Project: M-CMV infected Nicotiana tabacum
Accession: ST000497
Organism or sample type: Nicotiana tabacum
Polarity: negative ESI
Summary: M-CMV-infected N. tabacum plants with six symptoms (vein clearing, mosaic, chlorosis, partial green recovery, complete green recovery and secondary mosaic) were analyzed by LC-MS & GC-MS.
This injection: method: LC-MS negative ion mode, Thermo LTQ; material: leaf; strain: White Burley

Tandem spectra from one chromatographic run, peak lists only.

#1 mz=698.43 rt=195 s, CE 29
| m/z | rel. int. |
|---|---|
| 666.33 | 999 |
| 667.39 | 263 |

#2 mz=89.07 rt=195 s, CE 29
| m/z | rel. int. |
|---|---|
| 88.78 | 999 |
| 75.00 | 4 |
| 74.05 | 1 |

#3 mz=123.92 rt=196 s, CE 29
| m/z | rel. int. |
|---|---|
| 61.77 | 999 |
| 79.72 | 663 |
| 123.78 | 487 |
| 104.82 | 125 |
| 78.95 | 105 |
| 59.74 | 78 |
| 90.79 | 75 |
| 91.83 | 42 |
| 103.85 | 36 |
| 105.80 | 33 |
| 93.01 | 22 |

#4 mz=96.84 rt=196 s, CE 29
| m/z | rel. int. |
|---|---|
| 96.72 | 999 |
| 52.74 | 30 |

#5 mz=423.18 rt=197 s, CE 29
| m/z | rel. int. |
|---|---|
| 178.92 | 999 |
| 221.03 | 446 |
| 160.93 | 251 |
| 142.73 | 139 |
| 130.87 | 56 |
| 260.98 | 56 |
| 280.91 | 39 |
| 323.09 | 26 |
| 179.92 | 23 |

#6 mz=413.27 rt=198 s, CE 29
| m/z | rel. int. |
|---|---|
| 178.89 | 999 |
| 160.81 | 557 |
| 142.95 | 421 |
| 130.89 | 112 |
| 148.91 | 99 |
| 383.24 | 79 |
| 381.14 | 58 |
| 341.19 | 54 |
| 316.88 | 48 |
| 124.75 | 46 |
| 299.29 | 34 |
| 368.76 | 32 |
| 394.17 | 32 |
| 384.04 | 31 |
| 159.07 | 29 |
| 187.14 | 27 |
| 396.12 | 24 |
| 179.71 | 22 |
| 387.13 | 20 |

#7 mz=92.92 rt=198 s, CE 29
| m/z | rel. int. |
|---|---|
| 92.79 | 999 |
| 91.87 | 122 |

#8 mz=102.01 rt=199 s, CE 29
| m/z | rel. int. |
|---|---|
| 101.79 | 999 |
| 82.87 | 8 |
| 99.02 | 1 |
| 84.07 | 1 |

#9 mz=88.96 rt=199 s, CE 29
| m/z | rel. int. |
|---|---|
| 88.89 | 999 |
| 87.86 | 220 |

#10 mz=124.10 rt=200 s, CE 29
| m/z | rel. int. |
|---|---|
| 61.76 | 999 |
| 79.64 | 934 |
| 123.84 | 721 |
| 104.91 | 178 |
| 105.93 | 59 |
| 96.92 | 55 |
| 93.10 | 50 |
| 59.76 | 48 |
| 80.95 | 28 |
| 103.88 | 24 |

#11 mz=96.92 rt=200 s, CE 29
| m/z | rel. int. |
|---|---|
| 96.75 | 999 |
| 52.66 | 26 |

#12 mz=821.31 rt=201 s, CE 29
| m/z | rel. int. |
|---|---|
| 698.27 | 999 |
| 789.22 | 37 |
| 666.51 | 36 |

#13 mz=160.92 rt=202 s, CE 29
| m/z | rel. int. |
|---|---|
| 116.81 | 999 |
| 132.96 | 431 |
| 130.93 | 379 |
| 160.99 | 302 |
| 72.73 | 269 |
| 112.89 | 248 |
| 100.95 | 191 |
| 88.77 | 145 |
| 96.81 | 143 |
| 142.95 | 133 |
| 58.77 | 112 |
| 114.83 | 110 |
| 132.33 | 110 |
| 130.13 | 88 |
| 86.55 | 79 |
| 115.94 | 71 |
| 82.85 | 67 |
| 84.90 | 63 |
| 100.21 | 63 |
| 98.89 | 48 |
| 70.78 | 45 |
| 128.75 | 43 |
| 141.88 | 41 |
| 102.78 | 39 |
| 124.99 | 37 |
| 133.95 | 36 |
| 140.94 | 27 |
| 117.79 | 27 |

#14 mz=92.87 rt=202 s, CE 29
| m/z | rel. int. |
|---|---|
| 92.75 | 999 |
| 92.01 | 127 |

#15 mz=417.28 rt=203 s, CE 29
| m/z | rel. int. |
|---|---|
| 187.03 | 999 |
| 261.19 | 968 |
| 246.99 | 917 |
| 172.98 | 785 |
| 248.08 | 123 |
| 262.25 | 116 |
| 124.94 | 107 |
| 187.99 | 90 |
| 174.02 | 77 |
| 400.11 | 42 |
| 399.23 | 39 |
| 122.95 | 22 |
| 229.11 | 22 |
| 169.00 | 21 |
| 400.86 | 20 |

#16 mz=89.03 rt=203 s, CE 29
| m/z | rel. int. |
|---|---|
| 88.71 | 999 |
| 87.77 | 186 |

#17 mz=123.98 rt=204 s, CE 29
| m/z | rel. int. |
|---|---|
| 61.71 | 999 |
| 79.74 | 902 |
| 123.87 | 752 |
| 78.96 | 176 |
| 104.85 | 156 |
| 59.87 | 77 |
| 104.06 | 73 |
| 90.62 | 54 |
| 91.89 | 36 |
| 94.82 | 25 |

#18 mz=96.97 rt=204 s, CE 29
| m/z | rel. int. |
|---|---|
| 96.69 | 999 |
| 52.73 | 35 |

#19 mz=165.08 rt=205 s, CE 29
| m/z | rel. int. |
|---|---|
| 146.88 | 999 |
| 164.92 | 444 |
| 136.86 | 244 |
| 148.90 | 206 |
| 120.89 | 163 |
| 132.82 | 111 |
| 73.80 | 100 |
| 147.89 | 95 |
| 92.75 | 95 |
| 100.90 | 71 |
| 135.84 | 70 |
| 101.90 | 64 |
| 74.86 | 57 |
| 149.94 | 55 |
| 132.05 | 44 |
| 102.88 | 37 |
| 118.96 | 34 |
| 71.76 | 30 |
| 86.91 | 28 |
| 137.88 | 25 |
| 133.86 | 25 |
| 60.86 | 24 |
| 88.69 | 21 |
| 100.00 | 21 |
| 90.65 | 21 |
| 59.93 | 21 |
| 75.81 | 20 |

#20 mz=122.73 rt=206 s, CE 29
| m/z | rel. int. |
|---|---|
| 122.76 | 999 |
| 77.80 | 53 |
| 59.76 | 46 |
| 104.80 | 32 |
| 103.86 | 18 |
| 92.86 | 8 |
| 95.10 | 7 |
| 84.90 | 5 |
| 107.89 | 5 |
| 78.99 | 4 |
| 90.11 | 4 |
| 90.99 | 2 |

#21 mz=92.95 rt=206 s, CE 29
| m/z | rel. int. |
|---|---|
| 92.70 | 999 |
| 60.93 | 3 |
| 59.93 | 1 |

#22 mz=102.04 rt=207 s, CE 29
| m/z | rel. int. |
|---|---|
| 101.75 | 999 |
| 72.90 | 10 |
| 56.63 | 10 |
| 88.91 | 7 |
| 54.90 | 1 |
| 85.89 | 1 |

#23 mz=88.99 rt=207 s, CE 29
| m/z | rel. int. |
|---|---|
| 88.85 | 999 |
| 87.94 | 294 |

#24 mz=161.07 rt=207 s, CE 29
| m/z | rel. int. |
|---|---|
| 116.76 | 999 |
| 130.88 | 392 |
| 132.82 | 340 |
| 100.75 | 279 |
| 160.84 | 275 |
| 112.81 | 207 |
| 142.94 | 179 |
| 72.80 | 169 |
| 88.71 | 165 |
| 96.84 | 152 |
| 114.70 | 84 |
| 58.82 | 59 |
| 82.88 | 55 |
| 129.80 | 53 |
| 131.99 | 53 |
| 98.92 | 43 |
| 70.76 | 39 |
| 102.81 | 37 |
| 86.76 | 33 |
| 117.79 | 32 |
| 141.92 | 29 |
| 84.95 | 27 |
| 134.08 | 22 |
| 124.95 | 21 |

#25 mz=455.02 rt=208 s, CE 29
| m/z | rel. int. |
|---|---|
| 395.25 | 999 |
| 411.09 | 242 |
| 413.29 | 119 |
| 410.15 | 62 |
| 437.18 | 59 |
| 347.05 | 50 |
| 439.20 | 39 |
| 223.07 | 37 |
| 436.16 | 35 |
| 226.08 | 33 |
| 327.16 | 30 |
| 220.68 | 29 |
| 284.14 | 26 |
| 209.01 | 25 |
| 337.43 | 24 |
| 419.25 | 24 |
| 227.24 | 22 |

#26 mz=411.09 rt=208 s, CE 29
| m/z | rel. int. |
|---|---|
| 220.82 | 999 |
| 160.76 | 634 |
| 148.85 | 178 |
| 142.82 | 125 |
| 189.08 | 105 |
| 202.82 | 70 |
| 393.35 | 63 |
| 130.91 | 42 |
| 367.28 | 23 |

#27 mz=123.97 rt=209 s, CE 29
| m/z | rel. int. |
|---|---|
| 61.72 | 999 |
| 79.70 | 596 |
| 123.79 | 576 |
| 104.84 | 149 |
| 79.03 | 119 |
| 59.71 | 60 |
| 90.76 | 33 |
| 92.82 | 27 |
| 103.82 | 24 |
| 96.95 | 22 |

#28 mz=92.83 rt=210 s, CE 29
| m/z | rel. int. |
|---|---|
| 92.80 | 999 |
| 73.88 | 1 |

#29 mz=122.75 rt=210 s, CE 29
| m/z | rel. int. |
|---|---|
| 122.81 | 999 |
| 77.92 | 52 |
| 104.84 | 28 |
| 59.84 | 24 |
| 96.60 | 22 |
| 103.75 | 19 |
| 78.97 | 12 |
| 92.03 | 9 |
| 94.00 | 7 |
| 108.92 | 6 |
| 95.05 | 3 |

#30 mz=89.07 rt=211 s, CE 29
| m/z | rel. int. |
|---|---|
| 88.74 | 999 |
| 74.90 | 4 |

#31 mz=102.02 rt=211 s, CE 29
| m/z | rel. int. |
|---|---|
| 101.80 | 999 |
| 72.88 | 13 |
| 56.85 | 11 |
| 98.93 | 1 |
| 73.92 | 1 |

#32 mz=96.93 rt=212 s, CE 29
| m/z | rel. int. |
|---|---|
| 96.70 | 999 |
| 52.76 | 37 |

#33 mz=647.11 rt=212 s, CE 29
| m/z | rel. int. |
|---|---|
| 603.22 | 999 |
| 629.20 | 26 |

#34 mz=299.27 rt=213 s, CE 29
| m/z | rel. int. |
|---|---|
| 200.94 | 999 |
| 182.97 | 766 |
| 263.13 | 503 |
| 281.15 | 417 |
| 142.89 | 292 |
| 180.92 | 287 |
| 219.12 | 278 |
| 149.03 | 232 |
| 165.01 | 194 |
| 155.02 | 158 |
| 192.95 | 142 |
| 211.10 | 132 |
| 202.08 | 130 |
| 264.13 | 107 |
| 282.20 | 86 |
| 139.01 | 82 |
| 96.86 | 81 |
| 184.02 | 70 |
| 199.07 | 65 |
| 157.05 | 44 |
| 136.94 | 38 |
| 124.93 | 37 |
| 167.03 | 35 |
| 220.04 | 33 |
| 245.01 | 33 |
| 182.01 | 32 |
| 94.72 | 30 |
| 169.00 | 28 |

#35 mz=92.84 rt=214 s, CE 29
| m/z | rel. int. |
|---|---|
| 92.73 | 999 |
| 72.00 | 2 |

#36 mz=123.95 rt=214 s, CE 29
| m/z | rel. int. |
|---|---|
| 61.66 | 999 |
| 79.62 | 726 |
| 123.97 | 618 |
| 104.87 | 158 |
| 59.85 | 52 |
| 90.94 | 38 |
| 92.97 | 26 |

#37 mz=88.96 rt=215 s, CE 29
| m/z | rel. int. |
|---|---|
| 88.85 | 999 |
| 87.76 | 203 |

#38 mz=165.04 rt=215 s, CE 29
| m/z | rel. int. |
|---|---|
| 146.79 | 999 |
| 136.98 | 364 |
| 148.87 | 202 |
| 164.97 | 168 |
| 132.96 | 141 |
| 147.98 | 140 |
| 135.93 | 123 |
| 120.88 | 116 |
| 92.89 | 89 |
| 100.75 | 88 |
| 101.82 | 85 |
| 74.75 | 75 |
| 73.64 | 66 |
| 86.84 | 64 |
| 119.74 | 50 |
| 131.89 | 46 |
| 133.89 | 41 |
| 118.92 | 35 |
| 99.79 | 35 |
| 102.74 | 34 |
| 149.87 | 33 |
| 83.82 | 32 |
| 104.33 | 30 |
| 90.78 | 27 |
| 121.88 | 26 |
| 114.85 | 23 |
| 60.74 | 22 |

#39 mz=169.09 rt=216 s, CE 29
| m/z | rel. int. |
|---|---|
| 124.85 | 999 |
| 168.97 | 160 |
| 125.91 | 78 |
| 151.98 | 34 |
| 153.05 | 23 |

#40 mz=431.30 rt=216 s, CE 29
| m/z | rel. int. |
|---|---|
| 261.05 | 999 |
| 187.13 | 724 |
| 262.07 | 106 |
| 187.99 | 68 |
| 124.92 | 34 |
| 301.03 | 30 |
| 413.25 | 24 |

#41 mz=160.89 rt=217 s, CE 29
| m/z | rel. int. |
|---|---|
| 116.89 | 999 |
| 130.87 | 612 |
| 132.77 | 485 |
| 112.84 | 376 |
| 161.01 | 365 |
| 100.92 | 338 |
| 72.88 | 228 |
| 143.01 | 221 |
| 96.85 | 206 |
| 88.73 | 193 |
| 98.92 | 113 |
| 114.93 | 90 |
| 58.64 | 83 |
| 82.81 | 81 |
| 116.12 | 77 |
| 84.70 | 67 |
| 86.78 | 60 |
| 128.88 | 48 |
| 80.60 | 47 |
| 132.02 | 44 |
| 129.77 | 44 |
| 74.75 | 36 |
| 118.02 | 32 |
| 70.91 | 31 |
| 85.69 | 30 |
| 124.68 | 26 |
| 98.25 | 24 |
| 140.83 | 22 |

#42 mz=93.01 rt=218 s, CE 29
| m/z | rel. int. |
|---|---|
| 92.76 | 999 |
| 72.96 | 2 |

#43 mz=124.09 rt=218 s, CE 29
| m/z | rel. int. |
|---|---|
| 61.68 | 999 |
| 79.54 | 799 |
| 123.72 | 782 |
| 104.83 | 131 |
| 59.86 | 110 |
| 103.81 | 73 |
| 96.97 | 50 |
| 91.87 | 48 |
| 90.62 | 31 |
| 93.07 | 29 |
| 96.33 | 23 |

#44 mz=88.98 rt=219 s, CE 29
| m/z | rel. int. |
|---|---|
| 88.73 | 999 |
| 87.77 | 186 |

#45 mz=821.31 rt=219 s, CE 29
| m/z | rel. int. |
|---|---|
| 698.38 | 999 |
| 789.30 | 167 |
| 803.44 | 68 |
| 666.35 | 46 |
| 517.41 | 37 |

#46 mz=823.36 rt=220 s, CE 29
| m/z | rel. int. |
|---|---|
| 698.47 | 999 |
| 699.39 | 330 |
| 789.35 | 56 |
| 803.46 | 51 |
| 700.45 | 29 |
| 790.40 | 28 |
| 804.42 | 27 |

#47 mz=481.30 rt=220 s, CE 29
| m/z | rel. int. |
|---|---|
| 449.12 | 999 |
| 307.15 | 420 |
| 450.27 | 196 |
| 172.90 | 111 |
| 308.25 | 43 |

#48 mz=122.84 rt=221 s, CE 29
| m/z | rel. int. |
|---|---|
| 122.78 | 999 |
| 77.82 | 28 |
| 103.77 | 23 |
| 79.62 | 21 |
| 93.88 | 9 |
| 107.88 | 8 |
| 94.88 | 5 |
| 105.88 | 4 |
| 91.92 | 2 |

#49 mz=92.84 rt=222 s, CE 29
| m/z | rel. int. |
|---|---|
| 92.83 | 999 |
| 91.90 | 144 |

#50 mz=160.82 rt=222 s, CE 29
| m/z | rel. int. |
|---|---|
| 116.88 | 999 |
| 132.71 | 527 |
| 130.83 | 436 |
| 100.87 | 251 |
| 72.80 | 224 |
| 161.02 | 222 |
| 112.71 | 206 |
| 96.89 | 170 |
| 88.78 | 170 |
| 143.00 | 131 |
| 115.97 | 120 |
| 129.86 | 102 |
| 82.80 | 102 |
| 114.71 | 101 |
| 58.87 | 98 |
| 84.89 | 90 |
| 128.82 | 63 |
| 86.68 | 50 |
| 102.97 | 49 |
| 142.02 | 47 |
| 98.96 | 46 |
| 88.16 | 45 |
| 85.67 | 26 |
| 146.84 | 25 |
| 157.85 | 24 |
| 70.94 | 22 |
| 68.74 | 20 |

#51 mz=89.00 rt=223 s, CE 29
| m/z | rel. int. |
|---|---|
| 88.82 | 999 |
| 87.89 | 229 |
